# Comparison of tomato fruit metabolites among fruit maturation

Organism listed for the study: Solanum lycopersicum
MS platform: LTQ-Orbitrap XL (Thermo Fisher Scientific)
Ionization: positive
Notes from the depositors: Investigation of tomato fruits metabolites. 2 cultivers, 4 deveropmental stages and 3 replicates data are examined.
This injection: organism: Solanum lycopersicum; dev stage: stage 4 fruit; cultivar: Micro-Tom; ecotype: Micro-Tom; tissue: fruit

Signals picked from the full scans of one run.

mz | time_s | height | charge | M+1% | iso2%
1066.543 | 1016 | 4.3e4 | 1 | 67 | -
282.112 | 1016 | 4.2e4 | - | - | -
327.405 | 1016 | 3.9e4 | - | - | -
679.187 | 1017 | 2.0e5 | 1 | 38 | 6
962.405 | 1017 | 4.9e4 | 2 | 93 | -
287.055 | 1019 | 3.6e5 | 1 | 14 | -
304.248 | 1019 | 2.4e5 | 1 | 19 | -
366.212 | 1019 | 6.2e4 | - | - | -
449.108 | 1021 | 9.2e4 | 1 | 24 | -
434.238 | 1025 | 8.6e4 | 1 | 29 | -
542.288 | 1025 | 7.7e4 | 2 | 38 | -
272.186 | 1025 | 5.6e4 | - | - | -
592.384 | 1025 | 4.8e4 | - | - | -
275.187 | 1028 | 3.2e5 | 1 | 15 | -
841.219 | 1028 | 5.4e4 | 1 | 41 | -
111.020 | 1028 | 3.8e4 | - | - | -
435.128 | 1030 | 2.4e5 | 1 | 27 | -
730.292 | 1030 | 1.5e5 | 1 | 37 | -
1344.404 | 1030 | 9.6e4 | 1 | 68 | 26
1003.272 | 1030 | 5.7e4 | 1 | 57 | -
487.144 | 1030 | 4.5e4 | - | - | -
597.181 | 1032 | 3.3e5 | 1 | 27 | 5
641.171 | 1032 | 1.5e5 | 1 | 31 | -
317.065 | 1032 | 6.1e4 | - | - | -
503.249 | 1034 | 7.3e4 | 1 | 27 | -
858.266 | 1037 | 2.3e5 | 1 | 34 | 10
462.176 | 1037 | 1.4e5 | 1 | 24 | -
841.240 | 1037 | 1.3e5 | 1 | 50 | -
235.175 | 1037 | 5.2e4 | - | - | -
235.176 | 1037 | 4.9e4 | - | - | -
400.253 | 1037 | 4.3e4 | - | - | -
600.265 | 1039 | 6.3e4 | - | - | -
249.060 | 1041 | 7.0e4 | - | - | -
135.117 | 1041 | 5.2e4 | - | - | -
413.217 | 1041 | 4.2e4 | - | - | -
700.208 | 1042 | 1.3e5 | 1 | 31 | -
401.180 | 1042 | 1.2e5 | 1 | 16 | -
521.129 | 1042 | 8.2e4 | 1 | 35 | -
383.170 | 1042 | 5.1e4 | - | - | -
628.297 | 1044 | 5.9e4 | - | - | -
419.191 | 1044 | 4.1e4 | - | - | -
580.159 | 1046 | 2.4e5 | 1 | 30 | -
828.256 | 1046 | 7.8e4 | 1 | 39 | -
151.096 | 1046 | 4.4e4 | - | - | -
649.176 | 1046 | 3.9e4 | - | - | -
696.213 | 1047 | 9.7e4 | 1 | 23 | -
661.176 | 1047 | 5.2e4 | - | - | -
470.259 | 1049 | 1.2e5 | 1 | 19 | -
568.239 | 1049 | 8.6e4 | 1 | 29 | -
752.422 | 1049 | 7.8e4 | 1 | 52 | -
730.219 | 1051 | 1.2e5 | 1 | 36 | -
613.301 | 1051 | 5.7e4 | 2 | 90 | -
608.386 | 1051 | 4.5e4 | - | - | -
476.191 | 1052 | 3.4e5 | 1 | 27 | -
664.072 | 1054 | 6.8e4 | - | - | -
415.089 | 1054 | 4.6e4 | - | - | -
635.119 | 1054 | 4.5e4 | 1 | 35 | -
633.142 | 1057 | 9.6e4 | 1 | 35 | -
563.176 | 1057 | 8.4e4 | 1 | 33 | -
317.068 | 1057 | 5.6e4 | 2 | 31 | -
334.063 | 1057 | 4.5e4 | - | - | -
333.545 | 1057 | 4.3e4 | 2 | 66 | -
1245.273 | 1057 | 4.3e4 | 1 | 56 | -
327.407 | 1057 | 4.1e4 | - | - | -
581.187 | 1058 | 2.1e5 | 1 | 29 | -
449.108 | 1058 | 2.0e5 | 1 | 21 | -
630.134 | 1058 | 1.2e5 | 2 | 56 | -
1209.351 | 1058 | 9.6e4 | 1 | 59 | 23
152.790 | 1058 | 8.8e4 | - | - | -
935.211 | 1058 | 5.9e4 | 2 | 98 | -
1219.435 | 1058 | 4.5e4 | 1 | 59 | -
198.862 | 1058 | 4.3e4 | - | - | -
622.145 | 1058 | 4.2e4 | 2 | 74 | -
466.192 | 1058 | 4.2e4 | - | - | -
523.138 | 1059 | 1.5e5 | 1 | 24 | -
655.125 | 1059 | 9.5e4 | 1 | 42 | -
626.171 | 1059 | 6.8e4 | 1 | 38 | -
638.120 | 1059 | 5.2e4 | 2 | 80 | -
814.459 | 1059 | 4.8e4 | 1 | 53 | -
611.177 | 1061 | 2.6e5 | 1 | 26 | -
325.057 | 1061 | 1.3e5 | 2 | 37 | -
333.044 | 1061 | 1.2e5 | - | - | -
665.080 | 1061 | 8.5e4 | 1 | 30 | -
611.242 | 1061 | 5.7e4 | - | - | -
644.320 | 1061 | 5.5e4 | 2 | 65 | -
611.072 | 1061 | 4.7e4 | - | - | -
611.138 | 1062 | 2.3e5 | 1 | 31 | -
612.140 | 1062 | 6.0e4 | - | - | -
1289.341 | 1062 | 3.8e4 | 1 | 57 | -
551.139 | 1064 | 6.8e4 | 1 | 27 | -
388.160 | 1065 | 2.6e5 | 1 | 23 | -
1003.403 | 1065 | 5.6e4 | - | - | -
661.176 | 1065 | 4.3e4 | 1 | 39 | -
434.238 | 1067 | 1.5e5 | 1 | 22 | -
272.186 | 1067 | 6.9e4 | - | - | -
446.181 | 1067 | 6.0e4 | - | - | -
554.281 | 1067 | 4.5e4 | - | - | -
209.154 | 1067 | 4.1e4 | - | - | -
785.735 | 1069 | 1.1e5 | - | - | -
785.535 | 1070 | 8.8e4 | 1 | 25 | -
785.936 | 1070 | 7.0e4 | - | - | -
1344.404 | 1070 | 6.0e4 | 1 | 72 | -
1003.272 | 1070 | 5.4e4 | 1 | 54 | -
981.918 | 1070 | 4.8e4 | - | - | -
786.136 | 1070 | 4.2e4 | - | - | -
841.219 | 1070 | 4.2e4 | - | - | -
981.667 | 1070 | 3.8e4 | - | - | -
198.864 | 1072 | 3.8e4 | - | - | -
433.113 | 1074 | 9.6e4 | 1 | 29 | -
842.271 | 1076 | 3.6e5 | 1 | 39 | 11
663.192 | 1076 | 2.3e5 | 1 | 26 | -
825.245 | 1076 | 7.3e4 | 1 | 34 | -
595.166 | 1078 | 2.2e5 | 1 | 36 | -
436.218 | 1078 | 2.1e5 | 1 | 19 | -
535.202 | 1078 | 1.2e5 | 1 | 27 | -
608.234 | 1078 | 9.7e4 | 1 | 29 | -
287.055 | 1078 | 8.6e4 | - | - | -
314.139 | 1082 | 3.4e5 | 1 | 18 | -
659.325 | 1083 | 2.4e5 | 2 | 85 | -
629.208 | 1083 | 1.3e5 | 1 | 31 | -
632.320 | 1085 | 1.4e5 | 2 | 63 | -
207.159 | 1085 | 1.3e5 | - | - | -
330.134 | 1085 | 1.2e5 | 1 | 19 | -
452.213 | 1085 | 5.7e4 | - | - | -
198.867 | 1085 | 4.1e4 | - | - | -
626.244 | 1087 | 5.4e4 | - | - | -
609.218 | 1089 | 3.9e4 | - | - | -
624.374 | 1091 | 1.4e5 | 1 | 40 | -
661.757 | 1091 | 4.7e4 | - | - | -
1432.660 | 1091 | 4.0e4 | 1 | 61 | -
650.390 | 1093 | 1.6e5 | 1 | 32 | -
1268.591 | 1093 | 1.2e5 | 1 | 69 | -
465.103 | 1093 | 7.3e4 | - | - | -
549.278 | 1093 | 6.4e4 | 2 | 45 | -
652.317 | 1095 | 1.7e5 | 2 | 48 | -
219.102 | 1095 | 1.6e5 | 1 | 16 | -
237.112 | 1095 | 1.2e5 | - | - | -
848.225 | 1095 | 1.0e5 | 1 | 45 | -
830.453 | 1095 | 9.8e4 | 1 | 46 | -
523.217 | 1095 | 4.4e4 | - | - | -
540.244 | 1095 | 3.9e4 | - | - | -
647.325 | 1097 | 1.7e5 | 2 | 75 | -
790.459 | 1097 | 9.0e4 | 1 | 37 | -
570.255 | 1097 | 3.8e4 | - | - | -
506.202 | 1101 | 2.5e5 | 1 | 27 | -
448.218 | 1101 | 4.8e4 | - | - | -
788.443 | 1103 | 2.9e5 | 1 | 34 | -
320.186 | 1103 | 1.0e5 | 1 | 22 | -
626.390 | 1103 | 7.3e4 | 1 | 39 | -
517.275 | 1103 | 6.9e4 | 1 | 28 | -
125.986 | 1103 | 4.1e4 | - | - | -
1228.596 | 1105 | 1.7e5 | 1 | 59 | 22
358.205 | 1105 | 4.1e4 | - | - | -
622.298 | 1105 | 3.9e4 | - | - | -
614.310 | 1107 | 2.1e5 | 2 | 66 | -
610.395 | 1107 | 1.7e5 | - | - | -
754.437 | 1107 | 1.2e5 | 1 | 50 | -
592.384 | 1107 | 5.1e4 | - | - | -
376.215 | 1107 | 4.4e4 | - | - | -
533.775 | 1107 | 4.2e4 | 2 | 87 | -
916.490 | 1109 | 5.4e4 | 1 | 38 | -
496.877 | 1110 | 5.6e4 | 3 | 74 | -
934.501 | 1110 | 5.6e4 | 1 | 58 | -
1250.104 | 1110 | 5.1e4 | 2 | 78 | -
577.725 | 1110 | 4.9e4 | - | - | -
657.789 | 1112 | 3.1e5 | 2 | 82 | -
645.294 | 1112 | 7.6e4 | - | - | -
755.415 | 1112 | 5.9e4 | - | - | -
327.409 | 1112 | 5.3e4 | - | - | -
644.846 | 1112 | 4.9e4 | - | - | -
436.856 | 1113 | 2.5e5 | 3 | 67 | -
619.208 | 1113 | 2.4e5 | 1 | 26 | -
442.180 | 1113 | 2.3e5 | 3 | 71 | -
847.407 | 1113 | 2.1e5 | 3 | 154 | -
487.166 | 1113 | 2.1e5 | 1 | 14 | -
141.179 | 1113 | 1.9e5 | - | - | -
488.759 | 1113 | 1.9e5 | 2 | 51 | -
634.395 | 1113 | 1.9e5 | 1 | 50 | -
670.788 | 1113 | 1.6e5 | 2 | 54 | -
677.783 | 1113 | 1.5e5 | 2 | 54 | -
259.081 | 1113 | 1.4e5 | - | - | -
141.291 | 1113 | 1.4e5 | - | - | -
853.082 | 1113 | 1.3e5 | 3 | 162 | -
654.785 | 1113 | 9.8e4 | 2 | 43 | -
865.044 | 1113 | 9.8e4 | 3 | 155 | -
472.342 | 1113 | 9.7e4 | 1 | 24 | -
431.530 | 1113 | 8.9e4 | 3 | 111 | -
685.769 | 1113 | 8.8e4 | 2 | 66 | -
647.786 | 1113 | 8.3e4 | 2 | 80 | -
241.071 | 1113 | 7.9e4 | - | - | -
645.545 | 1113 | 7.6e4 | - | - | -
667.792 | 1113 | 7.3e4 | 2 | 62 | -
1042.533 | 1113 | 7.1e4 | 2 | 128 | -
198.870 | 1113 | 5.8e4 | - | - | -
669.794 | 1113 | 5.6e4 | 2 | 87 | -
1138.565 | 1113 | 5.3e4 | 1 | 56 | -
946.501 | 1113 | 5.3e4 | 1 | 58 | -
1352.136 | 1113 | 5.2e4 | 2 | 97 | -
855.392 | 1113 | 4.7e4 | 3 | 150 | -
657.328 | 1113 | 4.6e4 | 2 | 65 | -
581.236 | 1113 | 4.0e4 | - | - | -
646.798 | 1114 | 2.3e5 | 2 | 61 | -
569.786 | 1114 | 1.9e5 | 2 | 54 | -
1108.554 | 1114 | 1.7e5 | 1 | 60 | 21
473.754 | 1114 | 1.6e5 | 2 | 61 | -
554.288 | 1114 | 1.2e5 | - | - | -
407.733 | 1114 | 8.3e4 | - | - | -
868.730 | 1114 | 8.2e4 | 3 | 119 | -
115.039 | 1114 | 7.3e4 | - | - | -
1432.659 | 1114 | 6.4e4 | 1 | 77 | -
1279.121 | 1114 | 6.3e4 | 2 | 156 | -
737.818 | 1114 | 5.7e4 | 2 | 67 | -
327.416 | 1114 | 5.3e4 | - | - | -
161.080 | 1114 | 5.0e4 | - | - | -
577.869 | 1114 | 4.4e4 | - | - | -
661.265 | 1114 | 4.0e4 | 2 | 84 | -
644.344 | 1116 | 8.6e4 | - | - | -
814.431 | 1116 | 6.0e4 | - | - | -
235.184 | 1116 | 5.2e4 | - | - | -
295.107 | 1116 | 4.1e4 | - | - | -
344.149 | 1117 | 1.5e5 | 1 | 17 | -
286.238 | 1117 | 5.8e4 | - | - | -
644.795 | 1117 | 5.6e4 | - | - | -
1019.398 | 1119 | 6.7e4 | 1 | 54 | -
435.128 | 1119 | 5.8e4 | - | - | -
983.912 | 1119 | 3.8e4 | - | - | -
952.511 | 1121 | 2.7e5 | 1 | 48 | 14
841.350 | 1121 | 5.9e4 | 1 | 39 | -
679.187 | 1122 | 2.2e5 | 1 | 42 | -
472.175 | 1124 | 9.7e4 | - | - | -
971.410 | 1124 | 5.4e4 | 2 | 107 | -
569.187 | 1124 | 4.4e4 | - | - | -
698.302 | 1126 | 1.0e5 | 1 | 40 | -
436.218 | 1126 | 7.7e4 | - | - | -
1019.034 | 1126 | 4.4e4 | - | - | -
650.262 | 1127 | 2.8e5 | 2 | 93 | -
645.789 | 1127 | 2.6e5 | 2 | 55 | -
623.315 | 1127 | 2.5e5 | - | - | -
434.180 | 1127 | 1.8e5 | 3 | 66 | -
610.395 | 1127 | 1.8e5 | 1 | 44 | -
428.856 | 1127 | 1.8e5 | 3 | 65 | -
476.759 | 1127 | 1.6e5 | 2 | 46 | -
837.082 | 1127 | 1.5e5 | 3 | 114 | -
395.733 | 1127 | 1.4e5 | 2 | 49 | -
831.407 | 1127 | 1.2e5 | 3 | 114 | -
557.786 | 1127 | 1.1e5 | 2 | 72 | -
658.788 | 1127 | 1.0e5 | 2 | 68 | -
423.530 | 1127 | 9.0e4 | 3 | 55 | -
635.786 | 1127 | 6.1e4 | 2 | 62 | -
540.947 | 1127 | 6.0e4 | - | - | -
849.044 | 1127 | 5.5e4 | 3 | 135 | -
138.512 | 1127 | 5.2e4 | - | - | -
655.792 | 1127 | 5.1e4 | 2 | 55 | -
1084.554 | 1127 | 5.0e4 | 1 | 61 | -
1214.981 | 1127 | 4.4e4 | 2 | 98 | -
725.818 | 1127 | 4.2e4 | 2 | 80 | -
198.873 | 1127 | 4.1e4 | - | - | -
738.406 | 1127 | 3.8e4 | - | - | -
634.798 | 1129 | 1.8e5 | 2 | 62 | -
461.754 | 1129 | 1.5e5 | 2 | 46 | -
665.783 | 1129 | 9.4e4 | 2 | 83 | -
861.410 | 1129 | 6.8e4 | 2 | 91 | -
632.300 | 1129 | 6.2e4 | 2 | 59 | -
1249.616 | 1129 | 6.2e4 | - | - | -
673.769 | 1129 | 5.1e4 | 2 | 74 | -
642.785 | 1129 | 5.0e4 | 2 | 82 | -
440.191 | 1129 | 3.9e4 | - | - | -
632.357 | 1130 | 4.1e4 | - | - | -
806.373 | 1132 | 8.2e4 | 2 | 59 | -
712.281 | 1132 | 5.3e4 | - | - | -
646.791 | 1132 | 4.4e4 | - | - | -
890.384 | 1134 | 1.0e5 | 2 | 80 | -
740.458 | 1134 | 9.2e4 | 1 | 40 | -
607.320 | 1134 | 9.0e4 | 2 | 64 | -
327.423 | 1134 | 4.5e4 | - | - | -
652.318 | 1135 | 8.2e4 | 2 | 53 | -
934.501 | 1135 | 6.6e4 | - | - | -
286.238 | 1135 | 5.0e4 | - | - | -
830.453 | 1135 | 5.0e4 | 1 | 60 | -
355.102 | 1135 | 4.2e4 | - | - | -
534.161 | 1137 | 1.4e5 | 1 | 32 | -
163.039 | 1137 | 8.0e4 | - | - | -
551.176 | 1137 | 4.7e4 | - | - | -
1180.440 | 1139 | 6.2e4 | - | - | -
1180.315 | 1139 | 4.2e4 | - | - | -
841.350 | 1143 | 3.5e5 | 1 | 48 | 11
517.275 | 1143 | 5.3e4 | - | - | -
320.186 | 1143 | 5.0e4 | - | - | -
696.250 | 1143 | 4.5e4 | - | - | -
679.187 | 1147 | 2.5e5 | 1 | 36 | 7
696.213 | 1147 | 2.1e5 | 1 | 28 | -
342.227 | 1147 | 4.5e4 | - | - | -
273.076 | 1149 | 3.1e5 | 1 | 15 | -
594.400 | 1149 | 2.8e5 | 1 | 36 | 5
468.270 | 1149 | 1.2e5 | 2 | 45 | -
432.347 | 1149 | 1.0e5 | 1 | 25 | -
659.325 | 1149 | 7.9e4 | 2 | 47 | -
806.373 | 1149 | 5.2e4 | 2 | 67 | -
167.013 | 1149 | 5.0e4 | - | - | -
834.909 | 1149 | 4.7e4 | - | - | -
432.698 | 1149 | 4.5e4 | 2 | 50 | -
198.874 | 1149 | 4.1e4 | - | - | -
622.307 | 1151 | 8.7e4 | 2 | 60 | -
841.219 | 1151 | 8.3e4 | 1 | 46 | -
610.395 | 1151 | 6.4e4 | 1 | 40 | -
556.296 | 1151 | 4.0e4 | - | - | -
1003.271 | 1153 | 9.4e4 | 1 | 66 | 22
598.249 | 1153 | 5.7e4 | - | - | -
770.432 | 1153 | 5.5e4 | 1 | 56 | -
542.288 | 1153 | 4.6e4 | - | - | -
298.285 | 1159 | 3.0e5 | 1 | 16 | -
842.354 | 1159 | 1.2e5 | - | - | -
238.191 | 1159 | 1.2e5 | - | - | -
812.443 | 1159 | 8.7e4 | 1 | 48 | -
839.335 | 1159 | 6.7e4 | 1 | 48 | -
621.145 | 1159 | 6.5e4 | - | - | -
149.646 | 1159 | 5.5e4 | - | - | -
643.312 | 1161 | 1.2e5 | 2 | 59 | -
660.250 | 1161 | 7.2e4 | 1 | 38 | -
786.260 | 1161 | 6.3e4 | - | - | -
209.117 | 1162 | 3.1e5 | 1 | 13 | -
551.212 | 1162 | 2.8e5 | 1 | 28 | -
533.202 | 1162 | 6.6e4 | 1 | 33 | -
605.132 | 1162 | 6.3e4 | - | - | -
181.050 | 1162 | 5.8e4 | - | - | -
756.453 | 1162 | 5.1e4 | 1 | 52 | -
428.249 | 1162 | 4.8e4 | - | - | -
1118.445 | 1162 | 4.4e4 | - | - | -
604.124 | 1162 | 4.3e4 | - | - | -
573.194 | 1162 | 4.2e4 | - | - | -
575.170 | 1162 | 3.9e4 | - | - | -
191.107 | 1162 | 3.8e4 | - | - | -
615.317 | 1162 | 3.8e4 | - | - | -
163.039 | 1164 | 2.1e5 | 1 | 9 | -
1182.351 | 1164 | 9.8e4 | 1 | 74 | -
295.083 | 1164 | 4.8e4 | - | - | -
131.086 | 1164 | 4.3e4 | - | - | -
505.134 | 1166 | 1.9e5 | 1 | 29 | -
325.046 | 1166 | 3.8e4 | - | - | -
595.149 | 1166 | 3.8e4 | - | - | -
449.108 | 1168 | 2.2e5 | 1 | 23 | -
538.228 | 1168 | 2.1e5 | 1 | 25 | -
503.191 | 1168 | 1.7e5 | 1 | 38 | -
317.060 | 1168 | 3.8e4 | - | - | -
325.143 | 1169 | 3.8e4 | - | - | -
1006.329 | 1171 | 4.1e4 | - | - | -
302.233 | 1173 | 3.8e4 | - | - | -
690.261 | 1174 | 4.0e4 | - | - | -
1432.660 | 1176 | 1.3e5 | 1 | 59 | 26
492.244 | 1176 | 4.6e4 | - | - | -
743.289 | 1176 | 3.9e4 | 2 | 108 | -
542.288 | 1178 | 1.2e5 | 2 | 68 | -
459.186 | 1178 | 6.2e4 | - | - | -
610.395 | 1180 | 2.0e5 | 1 | 36 | -
657.789 | 1180 | 1.3e5 | 2 | 61 | -
635.807 | 1180 | 1.2e5 | 2 | 61 | -
1066.543 | 1180 | 8.3e4 | 1 | 54 | -
619.208 | 1180 | 7.9e4 | 1 | 27 | -
488.759 | 1180 | 5.1e4 | 2 | 58 | -
670.788 | 1180 | 4.8e4 | 2 | 66 | -
569.786 | 1180 | 4.7e4 | 2 | 47 | -
259.081 | 1180 | 4.2e4 | - | - | -
1108.554 | 1180 | 4.0e4 | 1 | 72 | -
554.780 | 1182 | 1.4e5 | 2 | 70 | -
662.262 | 1182 | 1.3e5 | 2 | 115 | -
462.227 | 1182 | 9.8e4 | 1 | 27 | -
442.180 | 1182 | 9.3e4 | 3 | 56 | -
436.856 | 1182 | 7.5e4 | 3 | 82 | -
646.798 | 1182 | 7.2e4 | 2 | 75 | -
1271.108 | 1182 | 6.2e4 | - | - | -
677.783 | 1182 | 5.5e4 | 2 | 99 | -
473.754 | 1182 | 4.5e4 | - | - | -
634.395 | 1182 | 4.4e4 | - | - | -
902.384 | 1183 | 6.5e4 | 2 | 88 | -
549.278 | 1183 | 5.9e4 | 2 | 63 | -
624.374 | 1183 | 5.6e4 | 1 | 41 | -
451.123 | 1185 | 5.4e4 | - | - | -
283.154 | 1185 | 5.1e4 | - | - | -
198.879 | 1185 | 3.9e4 | - | - | -
184.667 | 1185 | 3.8e4 | - | - | -
551.294 | 1185 | 3.8e4 | 2 | 43 | -
537.124 | 1187 | 1.8e5 | 1 | 23 | -
1182.351 | 1187 | 1.7e5 | 1 | 58 | 22
1165.325 | 1187 | 6.9e4 | 1 | 56 | -
1003.272 | 1189 | 1.1e5 | 1 | 53 | -
841.219 | 1189 | 9.5e4 | 1 | 44 | -
840.422 | 1189 | 4.0e4 | - | - | -
465.139 | 1191 | 2.5e5 | 1 | 20 | -
724.339 | 1191 | 2.2e5 | 2 | 68 | -
665.282 | 1191 | 2.0e5 | 1 | 31 | 9
974.496 | 1191 | 1.4e5 | 1 | 47 | -
303.086 | 1191 | 9.1e4 | - | - | -
450.306 | 1191 | 4.8e4 | - | - | -
1020.298 | 1191 | 4.7e4 | 1 | 45 | -
732.336 | 1191 | 4.1e4 | - | - | -
645.310 | 1193 | 7.5e4 | 2 | 75 | -
816.438 | 1193 | 5.4e4 | 1 | 53 | -
507.150 | 1194 | 2.4e5 | 1 | 27 | -
625.176 | 1194 | 1.5e5 | 1 | 31 | -
650.390 | 1194 | 1.4e5 | 1 | 43 | -
